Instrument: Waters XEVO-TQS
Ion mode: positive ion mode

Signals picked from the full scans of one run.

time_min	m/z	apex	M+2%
0.13	408.949	3.6e7	-
0.15	409.013	3.1e7	-
0.25	751.402	3.4e7	-
0.29	326.433	3.3e7	-
0.30	409.205	3.3e7	-
0.30	612.313	3.1e7	-
0.36	683.362	3.2e7	-
0.46	712.486	3.1e7	-
0.46	535.949	2.9e7	-
0.48	515.786	3.5e7	-
0.48	832.626	3.1e7	-
0.48	832.434	3.0e7	-
0.49	831.538	2.9e7	-
0.53	737.321	3.2e7	-
0.53	831.602	3.2e7	-
0.55	359.594	4.0e7	-
0.57	832.818	3.0e7	-
0.59	736.488	3.6e7	-
0.59	409.141	3.3e7	-
0.67	751.466	3.5e7	-
0.67	832.114	3.4e7	-
0.82	408.949	3.1e7	-
0.86	327.330	3.2e7	-
0.88	737.513	2.8e7	-
0.93	832.882	3.1e7	-
0.95	832.562	3.4e7	-
0.97	832.434	3.2e7	-
0.99	751.466	3.2e7	-
0.99	832.818	3.1e7	-
1.01	831.602	2.9e7	-
1.03	832.754	2.9e7	-
1.03	305.628	2.9e7	-
1.05	716.326	3.4e7	-
1.09	327.330	3.2e7	-
1.10	760.171	3.2e7	-
1.12	409.077	3.3e7	-
1.12	409.205	3.2e7	-
1.16	757.419	3.4e7	-
1.16	832.178	3.1e7	-
1.16	487.685	2.8e7	-
1.18	734.248	3.1e7	-
1.22	737.385	3.2e7	-
1.22	737.513	2.9e7	-
1.24	730.152	3.8e7	-
1.24	409.141	3.0e7	-
1.26	359.594	3.7e7	-
1.28	327.330	3.2e7	-
1.28	240.074	2.8e7	-
1.29	334.692	3.2e7	-
1.29	240.202	2.9e7	-
1.33	831.986	3.4e7	-
1.35	611.545	3.8e7	-
1.35	759.339	3.5e7	-
1.37	832.882	3.0e7	-
1.39	759.211	3.8e7	-
1.39	759.467	3.6e7	-
1.39	831.794	3.6e7	-
1.39	760.171	3.4e7	-
1.39	759.915	3.4e7	-
1.41	831.922	3.5e7	-
1.41	831.666	3.2e7	-
1.43	611.353	3.8e7	-
1.43	759.403	3.5e7	-
1.43	831.858	3.4e7	-
1.43	832.818	3.0e7	-
1.43	832.434	2.9e7	-
1.45	759.275	3.4e7	-
1.45	686.371	3.2e7	-
1.47	757.419	3.3e7	-
1.47	760.107	3.2e7	-
1.47	832.114	3.0e7	-
1.47	832.498	2.9e7	-
1.52	513.737	3.3e7	-
1.54	459.711	7.0e7	-
1.54	485.764	6.2e7	-
1.54	487.621	5.4e7	-
1.54	459.775	5.4e7	-
1.54	487.685	4.9e7	-
1.54	515.786	4.8e7	-
1.54	515.850	3.5e7	-
1.58	334.692	5.0e7	-
1.58	362.666	4.8e7	-
1.58	326.433	3.3e7	-
1.58	388.144	3.2e7	-
1.58	326.369	3.1e7	-
1.60	240.138	5.1e7	-
1.60	240.202	5.0e7	-
1.60	359.594	4.9e7	-
1.60	305.628	4.9e7	-
1.60	240.266	4.5e7	-
1.60	240.010	4.4e7	-
1.60	239.946	4.4e7	-
1.60	240.074	4.4e7	-
1.60	240.394	4.3e7	-
1.60	240.330	4.2e7	-
1.60	239.882	4.0e7	-
1.60	240.458	3.6e7	-
1.60	239.818	3.4e7	-
1.69	694.692	2.9e7	-
1.71	730.152	3.4e7	-
1.71	760.235	3.0e7	-
1.71	833.586	2.8e7	-
1.73	409.013	3.5e7	-
1.73	760.363	2.7e7	-
1.75	408.949	3.5e7	-
1.75	408.885	3.5e7	-
1.75	831.666	3.5e7	-
1.75	833.138	3.1e7	-
1.75	408.757	3.0e7	-
1.75	832.242	3.0e7	-
1.75	833.714	3.0e7	-
1.75	752.234	2.8e7	-
1.75	833.522	2.7e7	-
1.75	831.474	2.6e7	-
1.77	751.786	4.0e7	-
1.77	832.434	3.3e7	-
1.77	734.248	2.9e7	-
1.77	833.074	2.9e7	-
1.77	833.458	2.8e7	-
1.77	833.906	2.7e7	-
1.79	737.321	4.8e7	-
1.79	736.488	4.7e7	-
1.79	737.385	4.7e7	-
1.79	736.425	4.0e7	-
1.79	751.850	3.9e7	-
1.79	751.722	3.8e7	-
1.79	752.106	3.7e7	-
1.79	751.978	3.6e7	-
1.79	752.042	3.5e7	-
1.79	686.371	3.2e7	-
1.79	832.882	3.1e7	-
1.79	832.626	2.9e7	-
1.81	832.754	3.5e7	-
1.81	832.818	3.4e7	-
1.81	831.602	3.2e7	-
1.83	737.705	5.5e7	-
1.83	737.897	5.4e7	-
1.83	737.961	5.3e7	-
1.83	737.769	5.3e7	-
1.83	738.025	5.2e7	-
1.83	737.513	5.1e7	-
1.83	737.833	5.1e7	-
1.83	737.641	4.9e7	-
1.83	738.089	4.9e7	-
1.83	737.577	4.9e7	-
1.83	737.449	4.8e7	-
1.83	738.153	4.7e7	-
1.83	738.217	4.7e7	-
1.83	760.043	4.0e7	-
1.83	832.114	3.9e7	-
1.83	738.281	3.9e7	-
1.83	759.403	3.8e7	-
1.83	694.564	3.5e7	-
1.85	486.917	5.3e7	-
1.85	487.557	4.6e7	-
1.85	832.690	3.4e7	-
1.85	832.562	3.3e7	-
1.87	487.621	4.0e7	-
1.87	409.205	3.7e7	-
1.87	757.419	3.7e7	-
1.87	409.141	3.7e7	-
1.87	409.077	3.6e7	-
1.88	831.922	3.8e7	-
1.88	831.730	3.7e7	-
1.88	712.486	3.5e7	-
1.88	409.333	3.4e7	-
1.88	833.010	3.2e7	-
1.90	751.658	3.8e7	-
1.90	832.498	3.3e7	-
1.92	751.402	5.2e7	-
1.92	751.466	4.5e7	-
1.92	751.594	4.4e7	-
1.92	751.530	4.4e7	-
1.92	750.442	4.3e7	-
1.92	751.914	3.8e7	-
1.92	760.171	3.7e7	-
1.92	832.050	3.6e7	-
1.92	716.326	3.6e7	-
1.94	459.711	3.7e7	-
1.96	734.184	3.6e7	-
1.96	686.435	3.3e7	-
1.96	832.818	3.3e7	-
1.98	832.242	3.0e7	-
2.00	716.390	3.1e7	-
2.00	694.564	3.0e7	-
2.04	832.754	3.4e7	-
2.06	730.152	3.7e7	-
2.06	409.269	3.5e7	-
2.15	832.434	3.2e7	-
2.17	327.330	3.3e7	-
2.17	832.690	3.0e7	-
2.19	359.594	4.7e7	-
2.19	832.178	3.4e7	-
2.25	832.370	3.0e7	-
2.27	408.949	3.1e7	-
2.30	831.602	3.1e7	-
2.30	305.628	3.0e7	-
2.36	832.626	3.0e7	-
2.36	833.010	3.0e7	-
2.36	712.486	2.9e7	-
2.47	734.184	3.4e7	-
2.47	832.754	3.2e7	-
2.47	832.882	3.0e7	-
2.51	832.434	3.1e7	-
2.51	832.818	3.0e7	-
2.53	760.107	3.6e7	-
2.63	730.152	3.4e7	-
2.63	832.946	3.1e7	-
2.63	485.764	3.0e7	-
2.65	716.390	2.8e7	-
2.67	751.402	3.0e7	-
2.78	409.141	3.5e7	-
2.78	832.818	3.0e7	-
2.87	832.754	3.3e7	-
2.87	737.321	3.3e7	-
2.87	832.434	3.2e7	-
2.87	736.488	3.1e7	-
2.89	737.385	3.3e7	-
2.93	832.882	3.2e7	-
2.95	757.419	3.5e7	-
2.95	409.077	3.4e7	-
2.95	832.690	3.4e7	-
2.95	832.562	3.2e7	-
2.97	409.013	3.3e7	-
3.01	712.486	3.0e7	-
3.05	485.764	3.7e7	-
3.07	409.269	3.3e7	-
3.10	327.330	3.2e7	-
3.10	737.321	3.1e7	-
3.10	736.488	3.0e7	-
3.14	832.754	3.0e7	-
3.14	612.313	2.9e7	-
3.18	712.486	3.0e7	-
3.24	832.178	3.4e7	-
3.33	833.010	3.2e7	-
3.41	409.333	2.7e7	-
3.43	833.074	2.8e7	-
3.47	832.946	3.0e7	-
3.48	751.146	3.6e7	-
3.48	750.698	3.5e7	-
3.48	408.949	3.4e7	-
3.48	832.690	3.1e7	-
3.48	408.821	2.9e7	-
3.48	694.564	2.8e7	-
3.50	327.330	3.4e7	-
3.50	831.602	3.3e7	-
3.50	734.184	3.2e7	-
3.54	832.754	3.0e7	-
3.54	832.626	3.0e7	-
3.56	750.762	4.2e7	-
3.56	751.210	3.3e7	-
3.56	750.570	3.1e7	-
3.60	485.764	3.8e7	-
3.60	833.010	2.7e7	-
3.64	714.278	4.1e7	-
3.66	715.686	9.8e7	-
3.66	715.878	9.7e7	-
3.66	715.622	9.7e7	-
3.66	715.558	9.4e7	-
3.66	716.070	8.9e7	-
3.66	715.942	8.9e7	-
3.66	716.134	8.4e7	-
3.66	716.326	5.6e7	-
3.66	716.390	4.9e7	-
3.66	716.454	3.7e7	-
3.67	832.370	2.9e7	-
3.69	457.727	4.4e7	-
3.69	832.562	3.3e7	-
3.69	686.499	2.9e7	-
3.71	515.786	3.6e7	-
3.73	326.433	2.9e7	-
3.75	734.184	3.9e7	-
3.75	730.152	3.7e7	-
3.75	612.441	3.1e7	-
3.77	535.885	4.4e7	-
3.77	408.949	3.9e7	-
3.77	409.013	3.7e7	-
3.77	409.269	3.5e7	-
3.77	734.248	3.4e7	-
3.77	536.269	3.4e7	-
3.77	408.885	3.3e7	-
3.77	536.333	3.3e7	-
3.77	408.757	3.2e7	-
3.77	408.821	3.2e7	-
3.79	535.949	4.7e7	-
3.79	612.185	4.7e7	-
3.79	535.821	4.6e7	-
3.79	536.013	4.5e7	-
3.79	535.693	4.3e7	-
3.79	535.629	4.2e7	-
3.79	536.141	4.2e7	-
3.79	535.757	4.2e7	-
3.79	536.205	4.1e7	-
3.79	409.141	3.6e7	-
3.79	535.565	3.5e7	-
3.79	409.205	3.5e7	-
3.79	409.333	3.3e7	-
3.79	535.501	3.3e7	-
3.81	536.077	4.4e7	-
3.81	609.369	3.4e7	-
3.81	831.538	2.9e7	-
3.83	612.249	4.2e7	-
3.83	612.313	3.8e7	-
3.83	409.077	3.6e7	-
3.83	686.435	3.4e7	-
3.83	832.498	2.9e7	-
3.83	832.178	2.9e7	-
3.85	686.371	3.7e7	-
3.85	683.362	3.4e7	-
3.87	612.377	3.3e7	-
3.88	832.818	3.0e7	-
3.92	832.946	3.0e7	-
3.94	459.711	3.5e7	-
4.00	832.882	3.3e7	-
4.04	737.385	4.9e7	-
4.09	515.786	3.7e7	-
4.17	714.278	5.4e7	-
4.19	716.454	4.8e7	-
4.19	716.518	4.5e7	-
4.19	716.582	3.9e7	-
4.19	716.646	3.8e7	-
4.21	716.390	6.0e7	-
4.21	737.449	5.1e7	-
4.21	737.577	4.6e7	-
4.23	751.402	4.6e7	-
4.23	751.338	4.5e7	-
4.23	832.114	3.5e7	-
4.23	738.345	3.3e7	-
4.25	712.486	4.3e7	-
4.25	699.108	3.8e7	-
4.25	698.660	3.7e7	-
4.25	686.371	3.5e7	-
4.27	737.833	5.1e7	-
4.27	737.321	4.7e7	-
4.27	327.330	4.4e7	-
4.27	738.281	3.8e7	-
4.27	694.564	3.6e7	-
4.27	712.550	3.5e7	-
4.28	737.641	5.2e7	-
4.28	737.897	5.0e7	-
4.28	737.705	4.9e7	-
4.28	738.153	4.6e7	-
4.28	699.044	4.3e7	-
4.30	737.769	5.1e7	-
4.30	737.513	4.9e7	-
4.30	737.961	4.8e7	-
4.30	698.980	4.2e7	-
4.30	738.217	4.0e7	-
4.34	699.172	3.8e7	-
4.36	738.025	5.2e7	-
4.36	738.089	4.9e7	-
4.36	736.488	4.2e7	-
4.36	698.788	3.9e7	-
4.38	751.466	3.6e7	-
4.38	751.530	3.5e7	-
4.59	459.711	3.5e7	-
4.72	694.564	2.9e7	-
4.74	305.628	3.1e7	-
4.78	485.764	3.3e7	-
4.82	515.786	3.3e7	-
4.84	327.330	3.1e7	-
4.87	832.498	3.2e7	-
4.89	832.562	3.0e7	-
4.91	716.390	3.6e7	-
4.91	487.621	3.2e7	-
4.91	737.449	3.1e7	-
4.93	409.141	3.3e7	-
4.93	832.690	3.0e7	-
4.95	714.278	3.4e7	-
4.95	408.949	3.2e7	-
4.97	831.602	3.1e7	-
4.99	409.205	3.1e7	-
4.99	832.882	2.9e7	-
5.01	832.498	3.2e7	-
5.05	751.338	3.6e7	-
5.05	734.184	3.5e7	-
5.05	485.764	3.2e7	-
5.08	409.141	3.3e7	-
5.08	832.946	3.0e7	-
5.08	409.269	3.0e7	-
5.10	408.949	3.0e7	-
5.14	409.013	3.1e7	-
5.14	832.178	2.9e7	-
5.16	760.171	3.1e7	-
5.22	359.594	4.4e7	-
5.22	694.564	3.1e7	-
5.27	832.754	2.9e7	-
5.33	831.602	2.9e7	-
5.37	831.666	3.6e7	-
5.37	757.419	3.4e7	-
5.37	751.466	3.3e7	-
5.41	832.498	3.1e7	-
5.43	831.538	2.8e7	-
5.45	730.152	3.8e7	-
5.45	409.077	3.4e7	-
5.46	408.949	3.1e7	-
5.50	832.690	3.1e7	-
5.56	751.402	3.5e7	-
5.60	487.621	3.2e7	-
5.64	686.435	2.9e7	-
